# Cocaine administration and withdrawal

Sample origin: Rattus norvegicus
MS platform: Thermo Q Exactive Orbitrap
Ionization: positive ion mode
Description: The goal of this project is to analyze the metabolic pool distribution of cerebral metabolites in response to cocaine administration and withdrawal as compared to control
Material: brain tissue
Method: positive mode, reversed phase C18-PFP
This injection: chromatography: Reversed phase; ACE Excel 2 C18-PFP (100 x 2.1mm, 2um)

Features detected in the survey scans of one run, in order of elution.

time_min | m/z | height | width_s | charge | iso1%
1.14 | 415.7 | 1.6e5 | 2 | 1 | 11
1.14 | 137.1 | 2.5e6 | 2 | 1 | 8
1.14 | 230.2 | 1.8e5 | 2 | 1 | 13
1.14 | 273.0 | 1.7e5 | 2 | - | -
1.15 | 114.2 | 5.6e5 | 2 | 1 | 12
1.16 | 93.1 | 1.1e6 | 3 | 1 | 4
1.20 | 282.2 | 3.1e5 | 2 | 1 | 14
1.23 | 820.2 | 2.5e5 | 3 | 1 | 10
1.23 | 658.0 | 1.9e5 | 2 | - | -
1.24 | 316.2 | 4.2e5 | 2 | 1 | 19
1.24 | 756.2 | 2.0e5 | 2 | - | -
1.24 | 747.4 | 1.9e5 | 2 | 1 | 75
1.24 | 346.2 | 1.8e5 | 2 | 1 | 20
1.24 | 738.9 | 1.8e5 | 3 | - | -
1.24 | 837.1 | 1.6e5 | 2 | 1 | 27
1.24 | 828.5 | 2.8e5 | 2 | - | -
1.24 | 819.9 | 2.5e5 | 2 | 1 | 59
1.24 | 909.7 | 2.0e5 | 3 | - | -
1.25 | 901.1 | 2.2e5 | 2 | - | -
1.26 | 202.2 | 3.3e5 | 2 | 1 | 17
1.26 | 972.1 | 1.7e5 | 2 | - | -
1.26 | 153.1 | 2.5e6 | 2 | 1 | 6
1.26 | 304.9 | 3.6e5 | 2 | 1 | 14
1.26 | 282.0 | 2.6e5 | 2 | 1 | 20
1.27 | 259.0 | 6.9e5 | 1 | 1 | 12
1.27 | 312.1 | 6.1e5 | 2 | 1 | 16
1.27 | 124.1 | 4.8e5 | 2 | - | -
1.27 | 107.1 | 3.0e5 | 2 | - | -
1.27 | 139.0 | 2.6e5 | 2 | - | -
1.27 | 147.1 | 1.6e5 | 3 | - | -
1.28 | 348.1 | 4.3e5 | 2 | 1 | 17
1.28 | 221.1 | 2.4e5 | 1 | 1 | 25
1.28 | 391.1 | 2.3e5 | 1 | 1 | 23
1.28 | 130.1 | 6.9e5 | 3 | - | -
1.29 | 225.1 | 2.2e6 | 2 | 1 | 13
1.29 | 241.2 | 3.0e5 | 11 | 1 | 15
1.29 | 223.1 | 1.5e5 | 2 | - | -
1.29 | 288.8 | 1.8e5 | 2 | - | -
1.29 | 162.0 | 1.7e5 | 3 | - | -
1.31 | 233.2 | 3.3e5 | 2 | 1 | 16
1.31 | 374.2 | 2.1e5 | 2 | - | -
1.31 | 190.1 | 2.0e5 | 2 | - | -
1.32 | 429.8 | 9.4e5 | 2 | 1 | 24
1.32 | 488.7 | 6.2e5 | 2 | 1 | 20
1.32 | 429.0 | 2.9e5 | 2 | - | -
1.32 | 375.0 | 1.6e5 | 2 | - | -
1.33 | 186.1 | 5.9e6 | 2 | 1 | 10
1.33 | 245.1 | 1.4e6 | 2 | 1 | 12
1.33 | 182.2 | 2.8e5 | 2 | 1 | 17
1.35 | 118.2 | 1.1e6 | 6 | - | -
1.35 | 361.2 | 1.5e5 | 2 | 1 | 22
1.36 | 196.1 | 5.3e5 | 2 | 1 | 14
1.37 | 119.1 | 3.6e5 | 2 | - | -
1.37 | 136.1 | 1.6e5 | 2 | - | -
1.37 | 238.1 | 9.1e5 | 2 | 1 | 14
1.38 | 181.2 | 1.8e5 | 4 | - | -
1.38 | 331.0 | 1.6e5 | 2 | - | -
1.39 | 145.1 | 7.9e5 | 13 | - | -
1.39 | 386.0 | 2.6e5 | 2 | 1 | 21
1.40 | 346.0 | 5.2e5 | 2 | 1 | 18
1.40 | 164.2 | 2.3e5 | 2 | 1 | 17
1.40 | 260.2 | 1.8e5 | 2 | - | -
1.41 | 175.2 | 1.7e5 | 2 | - | -
1.42 | 135.1 | 1.9e5 | 1 | - | -
1.42 | 152.1 | 1.7e5 | 2 | - | -
1.43 | 268.2 | 2.4e5 | 2 | - | -
1.44 | 262.8 | 2.9e6 | 2 | 1 | 12
1.44 | 191.9 | 2.2e5 | 2 | - | -
1.44 | 132.1 | 4.5e7 | 2 | 1 | 6
1.44 | 262.1 | 8.9e5 | 2 | - | -
1.44 | 86.2 | 4.5e5 | 2 | - | -
1.44 | 538.0 | 4.0e5 | 2 | 1 | 25
1.45 | 252.1 | 5.3e5 | 2 | 1 | 11
1.45 | 276.0 | 3.3e5 | 3 | 1 | 14
1.48 | 284.0 | 1.1e6 | 1 | 1 | 13
1.48 | 269.0 | 1.5e6 | 2 | 1 | 14
1.48 | 551.8 | 5.5e5 | 1 | 1 | 23
1.49 | 135.1 | 2.1e7 | 2 | 1 | 7
1.49 | 536.8 | 1.6e6 | 2 | 1 | 27
1.49 | 402.8 | 1.4e6 | 2 | 1 | 18
1.49 | 399.2 | 6.7e5 | 1 | - | -
1.49 | 89.3 | 1.6e5 | 2 | - | -
1.49 | 399.8 | 1.5e6 | 2 | 1 | 20
1.49 | 265.8 | 1.1e6 | 2 | 1 | 14
1.49 | 268.3 | 1.9e5 | 2 | - | -
1.50 | 262.9 | 2.2e6 | 2 | 1 | 15
1.50 | 262.1 | 6.7e5 | 2 | - | -
1.50 | 86.2 | 3.4e5 | 3 | 1 | 11
1.51 | 132.2 | 5.9e7 | 2 | 1 | 5
1.51 | 192.0 | 1.8e5 | 2 | - | -
1.51 | 322.8 | 1.6e5 | 2 | 1 | 16
1.55 | 159.1 | 3.7e5 | 2 | 1 | 12
1.57 | 126.1 | 2.7e5 | 2 | - | -
1.58 | 294.1 | 4.7e6 | 2 | 1 | 14
1.58 | 212.0 | 2.2e5 | 1 | 1 | 19
1.58 | 194.1 | 2.0e5 | 2 | - | -
1.59 | 180.1 | 8.1e5 | 1 | 1 | 15
1.61 | 371.1 | 5.3e5 | 2 | 1 | 21
1.61 | 288.1 | 2.8e5 | 2 | 1 | 20
1.62 | 285.0 | 3.3e5 | 2 | 1 | 13
1.64 | 162.1 | 3.2e5 | 2 | - | -
1.65 | 183.1 | 2.3e5 | 2 | - | -
1.66 | 198.1 | 3.4e5 | 2 | - | -
1.67 | 285.1 | 2.8e5 | 2 | 1 | 15
1.71 | 145.2 | 4.0e5 | 19 | 1 | 15
1.73 | 209.1 | 7.6e6 | 2 | 1 | 11
1.73 | 298.0 | 3.3e5 | 2 | 1 | 21
1.73 | 416.8 | 2.8e5 | 2 | 1 | 25
1.75 | 283.0 | 1.6e5 | 2 | 1 | 25
1.83 | 413.9 | 2.6e5 | 2 | 1 | 20
1.84 | 174.2 | 2.3e7 | 2 | 1 | 8
1.84 | 347.0 | 6.1e5 | 1 | 1 | 24
1.84 | 360.1 | 2.9e5 | 2 | - | -
1.84 | 128.2 | 1.6e5 | 2 | - | -
1.85 | 173.3 | 1.3e6 | 2 | - | -
1.85 | 247.2 | 2.5e5 | 2 | 1 | 13
1.85 | 172.3 | 1.7e5 | 2 | - | -
1.85 | 339.0 | 4.7e5 | 1 | 1 | 22
1.87 | 166.1 | 5.4e7 | 2 | 1 | 9
1.87 | 330.8 | 3.3e6 | 1 | 1 | 18
1.87 | 330.2 | 5.1e5 | 2 | - | -
1.87 | 120.2 | 4.7e5 | 2 | 1 | 13
1.87 | 441.7 | 1.9e5 | 2 | 1 | 20
1.87 | 415.8 | 1.7e5 | 2 | 1 | 35
1.88 | 198.1 | 4.4e6 | 2 | 1 | 9
1.88 | 362.8 | 2.1e5 | 2 | 1 | 27
1.91 | 328.1 | 3.1e6 | 2 | 1 | 17
1.91 | 360.2 | 2.8e5 | 2 | 1 | 18
1.95 | 519.9 | 3.8e5 | 2 | 1 | 17
1.96 | 196.1 | 3.6e5 | 2 | - | -
1.98 | 249.2 | 6.8e5 | 9 | 1 | 20
1.98 | 145.2 | 3.7e5 | 20 | - | -
1.98 | 133.2 | 1.8e5 | 2 | 1 | 13
1.98 | 150.1 | 1.6e5 | 2 | - | -
2.01 | 220.1 | 4.3e6 | 2 | 1 | 10
2.01 | 438.7 | 2.1e5 | 2 | 1 | 19
2.01 | 384.1 | 1.7e6 | 2 | 1 | 16
2.02 | 451.5 | 1.7e5 | 2 | - | -
2.04 | 358.0 | 1.3e6 | 2 | 1 | 19
2.04 | 374.9 | 9.4e5 | 2 | 1 | 16
2.04 | 714.9 | 3.1e5 | 1 | 1 | 38
2.04 | 374.1 | 1.5e5 | 2 | - | -
2.05 | 316.2 | 2.1e5 | 2 | 1 | 25
2.06 | 189.1 | 2.1e5 | 2 | 1 | 18
2.07 | 420.0 | 1.5e5 | 2 | - | -
2.08 | 418.0 | 3.2e5 | 3 | 1 | 45
2.10 | 438.9 | 2.7e5 | 2 | - | -
2.12 | 469.4 | 5.5e5 | 2 | - | -
2.12 | 625.3 | 3.1e5 | 2 | - | -
2.12 | 403.2 | 1.7e5 | 2 | 1 | 22
2.12 | 375.8 | 1.6e5 | 2 | 1 | 12
2.13 | 162.1 | 2.4e5 | 2 | - | -
2.15 | 316.1 | 7.5e5 | 2 | 1 | 20
2.18 | 367.1 | 1.1e6 | 2 | 1 | 20
2.19 | 210.1 | 1.4e7 | 2 | 1 | 13
2.19 | 209.3 | 1.7e6 | 2 | - | -
2.19 | 419.0 | 7.6e5 | 2 | 1 | 24
2.19 | 196.2 | 4.7e5 | 2 | 1 | 15
2.19 | 418.2 | 2.7e5 | 2 | - | -
2.19 | 404.9 | 2.3e5 | 2 | - | -
2.20 | 413.9 | 7.4e5 | 2 | 1 | 26
2.21 | 205.1 | 4.0e7 | 2 | 1 | 11
2.21 | 408.9 | 3.8e6 | 2 | 1 | 22
2.21 | 188.2 | 4.0e5 | 2 | 1 | 15
2.21 | 301.3 | 3.5e5 | 2 | 1 | 25
2.21 | 817.3 | 2.7e5 | 2 | 1 | 34
2.21 | 348.9 | 1.5e5 | 2 | - | -
2.22 | 223.2 | 1.5e5 | 9 | - | -
2.23 | 288.2 | 2.0e5 | 2 | 1 | 26
2.28 | 464.9 | 2.4e5 | 2 | - | -
2.29 | 316.3 | 1.7e5 | 2 | 1 | 22
2.30 | 612.4 | 2.2e5 | 3 | - | -
2.31 | 301.3 | 1.1e6 | 2 | 1 | 27
2.31 | 459.6 | 3.5e5 | 2 | 1 | 9
2.31 | 367.9 | 1.9e5 | 3 | - | -
2.32 | 253.3 | 1.6e5 | 4 | 1 | 21
2.34 | 130.2 | 2.9e6 | 2 | 1 | 11
2.38 | 146.1 | 2.3e5 | 2 | - | -
2.44 | 114.2 | 4.0e5 | 2 | 1 | 10
2.44 | 626.1 | 2.6e5 | 2 | 1 | 27
2.44 | 206.1 | 2.3e5 | 2 | - | -
2.44 | 300.1 | 3.2e5 | 2 | - | -
2.46 | 314.1 | 1.9e5 | 2 | 1 | 25
2.46 | 261.2 | 1.8e5 | 2 | - | -
2.47 | 596.2 | 1.9e5 | 2 | 1 | 26
2.48 | 359.4 | 2.1e5 | 2 | 1 | 28
2.48 | 571.5 | 2.5e5 | 2 | - | -
2.51 | 469.5 | 2.0e5 | 2 | - | -
2.52 | 197.1 | 7.3e5 | 2 | - | -
2.52 | 227.2 | 2.4e5 | 18 | 1 | 20
2.52 | 198.1 | 2.4e5 | 2 | - | -
2.54 | 416.1 | 1.3e6 | 2 | 1 | 26
2.54 | 187.0 | 7.3e5 | 2 | 1 | 14
2.54 | 598.3 | 2.2e5 | 2 | - | -
2.54 | 169.2 | 7.7e6 | 2 | - | -
2.54 | 186.0 | 2.2e6 | 2 | - | -
2.54 | 170.2 | 2.0e6 | 2 | 1 | 14
2.54 | 336.9 | 5.0e5 | 2 | - | -
2.54 | 335.9 | 2.4e5 | 2 | - | -
2.54 | 337.8 | 2.3e5 | 2 | 1 | 36
2.54 | 191.2 | 2.2e5 | 4 | 1 | 23
2.55 | 168.3 | 1.7e6 | 2 | - | -
2.55 | 352.8 | 7.6e5 | 2 | 1 | 34
2.55 | 573.9 | 2.2e5 | 2 | - | -
2.55 | 574.9 | 1.8e5 | 2 | 1 | 45
2.55 | 374.9 | 1.7e5 | 2 | 1 | 22
2.56 | 390.9 | 2.3e5 | 2 | 1 | 29
2.56 | 352.1 | 2.2e5 | 3 | - | -
2.56 | 274.0 | 2.1e5 | 2 | - | -
2.56 | 385.6 | 1.7e5 | 3 | 1 | 23
2.56 | 207.1 | 1.6e5 | 2 | - | -
2.56 | 185.1 | 8.1e6 | 2 | - | -
2.56 | 368.8 | 3.0e6 | 2 | 1 | 19
2.56 | 190.1 | 1.7e6 | 2 | - | -
2.56 | 202.0 | 9.9e5 | 2 | 1 | 12
2.56 | 367.9 | 6.2e5 | 2 | - | -
2.56 | 261.2 | 4.1e5 | 2 | 1 | 15
2.56 | 150.2 | 2.5e5 | 9 | - | -
2.56 | 373.8 | 1.5e5 | 2 | - | -
2.57 | 201.3 | 2.3e5 | 2 | - | -
2.60 | 566.7 | 1.8e5 | 4 | - | -
2.61 | 711.0 | 2.0e5 | 2 | - | -
2.61 | 947.6 | 1.5e5 | 2 | 1 | 25
2.62 | 415.7 | 3.5e5 | 2 | - | -
2.63 | 357.0 | 3.6e5 | 2 | 1 | 24
2.63 | 755.5 | 3.0e5 | 3 | 1 | 27
2.63 | 453.8 | 2.4e5 | 3 | 1 | 16
2.63 | 567.1 | 8.0e5 | 2 | - | -
2.63 | 401.8 | 7.2e5 | 3 | 1 | 18
2.63 | 401.2 | 2.4e5 | 2 | - | -
2.63 | 194.1 | 1.8e5 | 3 | - | -
2.63 | 400.0 | 1.5e5 | 3 | - | -
2.64 | 344.2 | 4.6e5 | 2 | 1 | 18
2.65 | 235.2 | 1.2e6 | 2 | 1 | 17
2.65 | 725.1 | 2.5e5 | 2 | 1 | 31
2.65 | 580.3 | 2.2e5 | 2 | - | -
2.66 | 627.9 | 2.7e5 | 2 | 1 | 15
2.67 | 627.7 | 1.8e5 | 3 | 1 | 22
2.68 | 251.1 | 2.0e5 | 2 | 1 | 22
2.68 | 267.9 | 1.8e5 | 2 | 1 | 21
2.68 | 488.6 | 3.1e5 | 2 | 1 | 11
2.68 | 651.0 | 2.3e5 | 2 | 1 | 20
2.69 | 563.9 | 1.7e5 | 2 | - | -
2.70 | 302.3 | 1.5e5 | 3 | 1 | 30
2.71 | 200.1 | 4.5e7 | 2 | 1 | 10
2.71 | 202.1 | 1.4e7 | 2 | 1 | 10
2.71 | 362.0 | 3.1e6 | 2 | 1 | 17
2.71 | 398.7 | 1.5e6 | 2 | 1 | 33
2.71 | 364.1 | 1.1e6 | 2 | 1 | 20
2.71 | 400.8 | 9.1e5 | 2 | 1 | 17
2.71 | 154.2 | 2.1e5 | 2 | - | -
2.71 | 398.0 | 2.0e5 | 2 | - | -
2.74 | 699.1 | 4.1e5 | 2 | - | -
2.74 | 931.7 | 1.9e5 | 4 | - | -
2.74 | 875.0 | 1.1e6 | 4 | - | -
2.74 | 559.5 | 2.7e5 | 3 | 1 | 24
2.75 | 656.6 | 3.3e6 | 2 | - | -
2.75 | 525.5 | 1.4e6 | 2 | - | -
2.75 | 543.4 | 2.1e5 | 3 | - | -
2.76 | 503.0 | 2.1e6 | 2 | - | -
2.76 | 670.2 | 1.2e6 | 2 | - | -
2.76 | 677.2 | 1.6e5 | 2 | 1 | 25
2.76 | 672.7 | 1.5e5 | 2 | - | -
2.77 | 245.1 | 2.5e5 | 2 | 1 | 17
2.77 | 495.6 | 2.1e5 | 2 | - | -
2.77 | 539.1 | 3.7e5 | 2 | 1 | 29
2.79 | 986.0 | 2.1e5 | 3 | 1 | 18
2.80 | 739.9 | 6.8e5 | 3 | - | -
2.80 | 388.2 | 4.2e5 | 2 | 1 | 18
2.80 | 612.9 | 1.8e5 | 1 | 1 | 18
2.81 | 563.7 | 2.9e5 | 2 | - | -
2.81 | 740.5 | 2.2e5 | 2 | - | -
2.81 | 808.7 | 4.0e5 | 5 | - | -
2.81 | 166.1 | 1.8e5 | 13 | - | -
2.82 | 190.1 | 3.9e5 | 2 | 1 | 10
2.82 | 652.2 | 1.9e5 | 3 | 1 | 18
2.83 | 673.1 | 2.6e5 | 2 | 1 | 17
2.83 | 550.3 | 1.9e5 | 2 | 1 | 34
2.83 | 635.3 | 1.7e5 | 1 | - | -
2.84 | 510.0 | 1.1e6 | 3 | - | -
2.84 | 970.0 | 5.6e5 | 4 | - | -
2.84 | 680.0 | 4.5e5 | 3 | - | -
2.84 | 682.2 | 1.8e5 | 3 | - | -
2.85 | 377.3 | 5.4e6 | 2 | 1 | 20
2.85 | 679.3 | 5.4e5 | 4 | - | -
2.85 | 752.8 | 3.9e5 | 2 | 1 | 38
2.85 | 852.7 | 2.5e5 | 3 | - | -
2.85 | 682.6 | 2.1e5 | 2 | - | -
2.86 | 508.1 | 2.5e5 | 2 | - | -
2.86 | 846.1 | 2.3e5 | 2 | - | -
2.86 | 860.8 | 1.5e5 | 3 | - | -
2.87 | 236.0 | 1.7e5 | 2 | 1 | 13
2.87 | 591.9 | 1.6e5 | 4 | - | -
2.88 | 474.2 | 6.2e5 | 3 | - | -
2.88 | 506.5 | 3.2e5 | 4 | 1 | 21
2.89 | 592.5 | 2.9e6 | 2 | - | -
2.89 | 789.8 | 1.6e6 | 3 | - | -
2.89 | 506.2 | 3.1e5 | 4 | 1 | 22
2.89 | 570.7 | 2.9e5 | 3 | - | -
2.89 | 674.7 | 2.7e5 | 3 | - | -
2.89 | 500.7 | 2.4e5 | 3 | - | -
2.89 | 760.6 | 1.8e5 | 3 | 1 | 32
2.89 | 634.8 | 7.7e5 | 2 | - | -
2.89 | 972.8 | 6.8e5 | 4 | - | -
2.89 | 789.1 | 5.3e5 | 2 | - | -
2.90 | 973.3 | 6.2e5 | 2 | - | -
2.90 | 792.9 | 5.5e5 | 2 | - | -
2.90 | 667.0 | 3.4e5 | 3 | 1 | 32
2.90 | 468.5 | 2.0e5 | 2 | - | -
2.91 | 811.0 | 4.3e5 | 2 | - | -
2.91 | 624.3 | 3.9e5 | 3 | - | -
2.91 | 624.9 | 2.5e5 | 3 | - | -
2.91 | 529.2 | 1.8e5 | 3 | - | -
2.91 | 900.2 | 3.9e5 | 2 | - | -
2.91 | 375.2 | 2.2e5 | 1 | 1 | 33
2.91 | 855.8 | 1.8e5 | 1 | - | -
2.92 | 244.1 | 9.3e6 | 1 | 1 | 14
2.92 | 246.0 | 8.5e6 | 2 | 1 | 11
2.92 | 818.5 | 2.2e6 | 2 | - | -
2.92 | 546.0 | 5.2e5 | 3 | - | -
2.92 | 817.8 | 2.3e5 | 2 | - | -
2.92 | 486.7 | 1.6e5 | 1 | - | -
2.92 | 488.2 | 1.6e5 | 2 | - | -
2.93 | 655.1 | 1.3e6 | 3 | - | -
2.93 | 900.6 | 6.0e5 | 3 | 1 | 20
2.93 | 540.8 | 3.1e5 | 3 | - | -
2.93 | 197.1 | 1.6e5 | 2 | - | -
2.93 | 675.8 | 6.4e5 | 3 | 1 | 11
2.93 | 196.0 | 2.7e5 | 3 | - | -
2.93 | 819.9 | 1.5e5 | 4 | - | -
2.94 | 642.0 | 3.9e5 | 2 | - | -
2.94 | 855.5 | 2.3e5 | 2 | 1 | 28
2.94 | 513.8 | 2.2e5 | 3 | - | -
2.94 | 432.3 | 4.9e5 | 2 | 1 | 26
2.95 | 702.4 | 2.9e6 | 2 | - | -
2.95 | 877.6 | 2.8e6 | 2 | - | -
2.95 | 585.5 | 9.3e5 | 2 | 1 | 7
2.95 | 701.8 | 4.4e5 | 2 | - | -
2.95 | 746.0 | 1.7e5 | 2 | - | -
2.96 | 588.2 | 2.5e5 | 3 | 1 | 29
2.96 | 734.6 | 2.5e5 | 2 | - | -
2.96 | 917.8 | 1.8e5 | 3 | - | -
2.96 | 704.3 | 1.6e5 | 3 | - | -
2.96 | 798.9 | 1.6e6 | 3 | 1 | 16
2.96 | 598.9 | 2.8e5 | 2 | - | -
2.97 | 599.6 | 2.8e6 | 3 | - | -
2.97 | 479.8 | 5.4e5 | 3 | 1 | 7
2.98 | 724.1 | 1.6e5 | 3 | - | -
2.98 | 909.7 | 2.7e5 | 3 | 1 | 44
2.98 | 638.4 | 2.1e5 | 2 | 1 | 20
3.00 | 683.0 | 7.1e5 | 2 | - | -
3.00 | 546.5 | 3.4e5 | 2 | - | -
3.00 | 531.9 | 2.8e5 | 2 | - | -
3.00 | 476.8 | 2.0e5 | 3 | 1 | 17
3.01 | 729.2 | 9.5e5 | 3 | - | -
3.01 | 583.5 | 4.4e5 | 3 | 1 | 16
3.01 | 708.9 | 3.4e5 | 2 | 1 | 19
3.01 | 682.4 | 2.2e5 | 4 | - | -
3.02 | 596.0 | 7.9e5 | 3 | - | -
3.02 | 794.3 | 5.9e5 | 3 | - | -
3.02 | 971.8 | 3.3e5 | 3 | - | -
3.02 | 590.2 | 2.8e5 | 3 | - | -
3.02 | 214.2 | 2.3e5 | 2 | 1 | 19
3.02 | 728.7 | 4.7e5 | 2 | - | -
3.02 | 786.4 | 3.4e5 | 2 | 1 | 28
3.02 | 971.3 | 3.3e5 | 2 | 1 | 95
3.02 | 794.8 | 1.7e5 | 4 | - | -
3.03 | 558.2 | 2.5e5 | 3 | - | -
3.03 | 765.9 | 1.7e5 | 3 | - | -
3.04 | 754.0 | 6.3e5 | 3 | - | -
3.04 | 754.5 | 2.1e6 | 2 | - | -
3.04 | 603.8 | 9.7e5 | 2 | - | -
3.04 | 743.6 | 3.8e5 | 3 | - | -
3.04 | 793.2 | 1.7e5 | 4 | - | -
3.04 | 595.1 | 1.7e5 | 4 | - | -
3.06 | 767.6 | 1.0e6 | 2 | - | -
3.06 | 639.8 | 6.4e5 | 2 | - | -
3.06 | 959.5 | 5.0e5 | 3 | - | -
3.06 | 958.8 | 2.8e5 | 3 | - | -
3.06 | 548.5 | 2.3e5 | 2 | - | -
3.06 | 771.0 | 1.4e6 | 2 | - | -
3.06 | 616.9 | 3.4e5 | 2 | - | -
3.07 | 476.3 | 3.7e5 | 2 | 1 | 28
3.08 | 735.9 | 4.7e5 | 2 | - | -
3.08 | 589.1 | 3.9e5 | 2 | - | -
3.09 | 736.4 | 7.5e5 | 2 | 1 | 10
3.09 | 981.2 | 3.8e5 | 2 | 1 | 30
3.09 | 742.2 | 1.7e5 | 3 | 1 | 27
3.09 | 279.3 | 1.6e5 | 2 | - | -
3.09 | 578.5 | 1.8e5 | 3 | - | -
3.10 | 609.2 | 6.1e5 | 3 | - | -
3.10 | 702.2 | 1.8e5 | 2 | - | -
3.10 | 761.5 | 1.6e6 | 2 | - | -
3.10 | 813.5 | 7.6e5 | 2 | 1 | 45
3.10 | 609.5 | 6.5e5 | 2 | - | -
3.10 | 651.0 | 2.8e5 | 2 | 1 | 42
3.10 | 877.5 | 1.5e5 | 2 | 1 | 33
3.11 | 732.2 | 1.6e5 | 1 | - | -
3.12 | 139.2 | 5.8e5 | 2 | 1 | 11
3.12 | 160.2 | 4.9e5 | 2 | 1 | 16
